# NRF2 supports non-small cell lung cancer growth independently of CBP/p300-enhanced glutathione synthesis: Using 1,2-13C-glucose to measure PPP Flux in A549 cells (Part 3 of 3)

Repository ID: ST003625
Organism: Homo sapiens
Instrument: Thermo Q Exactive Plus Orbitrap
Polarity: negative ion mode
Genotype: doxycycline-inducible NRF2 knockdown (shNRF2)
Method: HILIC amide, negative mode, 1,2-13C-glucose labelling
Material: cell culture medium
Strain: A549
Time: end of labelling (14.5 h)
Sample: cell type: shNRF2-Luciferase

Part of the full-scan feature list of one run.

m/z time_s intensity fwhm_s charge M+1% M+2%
135.944 125 2.5e5 8 - - -
127.896 125 1.1e5 12 - - -
190.970 126 8.1e4 10 - - -
249.005 126 7.3e4 2 - - -
562.873 126 1.6e5 5 - - -
182.836 126 1.3e5 9 - - -
144.869 126 1.5e6 7 - - -
348.869 126 1.1e6 7 - - -
178.842 126 1.0e6 9 - - -
312.908 126 8.0e5 6 - - -
130.888 126 7.8e5 6 - - -
250.981 126 5.0e5 6 - - -
333.915 126 1.4e5 3 - - -
137.939 126 1.4e5 7 - - -
275.981 126 1.2e5 5 - - -
275.935 126 1.1e5 4 - - -
233.924 126 9.9e4 6 - - -
315.905 126 8.9e4 3 - - -
95.980 126 7.0e4 4 - - -
146.866 126 1.4e6 7 - - -
176.842 126 1.3e6 9 - - -
346.872 126 1.3e6 8 - - -
108.901 126 6.7e5 8 - - -
136.862 126 2.8e5 8 - - -
159.938 126 2.5e5 7 - - -
250.945 126 2.3e5 4 - - -
278.975 126 1.9e5 5 - - -
311.912 126 1.7e5 6 - - -
260.918 126 8.2e4 4 - - -
112.895 126 7.2e4 7 - - -
154.868 126 7.2e4 8 - - -
249.097 127 3.3e5 2 - - -
155.865 127 2.6e5 10 - - -
72.942 127 1.4e5 8 - - -
251.945 127 1.3e5 9 - - -
156.944 127 8.5e4 5 - - -
192.967 127 7.2e4 5 - - -
248.998 127 9.4e4 18 - - -
334.913 127 7.3e4 4 - - -
70.945 127 1.9e5 8 - - -
134.888 127 1.0e5 6 - - -
330.919 127 1.6e6 5 1 28 40
158.938 127 1.2e6 5 - - -
130.956 127 7.7e5 5 - - -
258.921 127 6.2e5 5 - - -
314.905 127 3.2e5 6 - - -
118.898 127 8.7e4 5 - - -
367.872 127 8.0e4 5 - - -
87.971 127 7.3e4 3 - - -
434.892 127 7.2e4 3 - - -
132.867 128 1.1e6 7 - - -
134.864 128 6.7e5 8 - - -
257.939 128 5.8e5 7 - - -
329.923 128 4.5e5 5 - - -
471.943 128 3.5e5 9 - - -
350.867 128 1.9e5 8 - - -
170.910 128 1.4e5 7 - - -
129.892 128 1.1e5 8 - - -
277.931 128 9.0e4 5 - - -
180.839 128 7.6e5 9 - - -
276.931 128 3.7e5 5 - - -
252.978 128 2.0e5 6 - - -
234.931 128 1.1e5 6 - - -
259.920 128 1.1e5 5 - - -
160.841 128 1.1e5 8 - - -
222.990 128 8.5e4 10 - - -
252.941 128 5.7e5 9 - - -
110.898 128 4.4e5 8 - - -
276.978 128 4.3e5 7 - - -
153.868 128 3.6e5 10 - - -
132.885 128 2.9e5 8 - - -
313.908 128 2.2e5 5 - - -
259.936 128 1.8e5 9 - - -
257.924 128 1.6e5 5 - - -
300.968 128 1.6e5 6 - - -
90.008 128 7.0e4 2 - - -
130.888 129 7.7e5 3 - - -
178.839 129 5.4e5 9 - - -
172.957 129 5.0e5 6 - - -
195.077 129 1.7e5 4 - - -
210.938 129 1.2e5 6 - - -
315.067 129 8.1e4 4 - - -
78.950 129 1.9e5 9 - - -
128.891 129 7.5e5 8 - - -
130.991 129 5.1e5 1 - - -
272.883 129 2.6e5 2 - - -
171.888 129 1.3e5 4 - - -
364.889 129 1.2e5 2 - - -
174.953 129 1.1e5 1 - - -
290.905 129 8.0e4 2 - - -
119.034 130 1.4e6 5 - - -
96.921 130 6.0e5 8 - - -
116.971 130 3.4e5 10 - - -
385.228 130 1.1e5 7 - - -
262.988 130 7.8e4 12 - - -
350.254 130 7.1e4 5 - - -
103.972 130 7.1e5 2 - - -
249.100 130 4.7e5 4 - - -
105.969 130 2.7e5 2 - - -
173.828 130 1.8e5 15 - - -
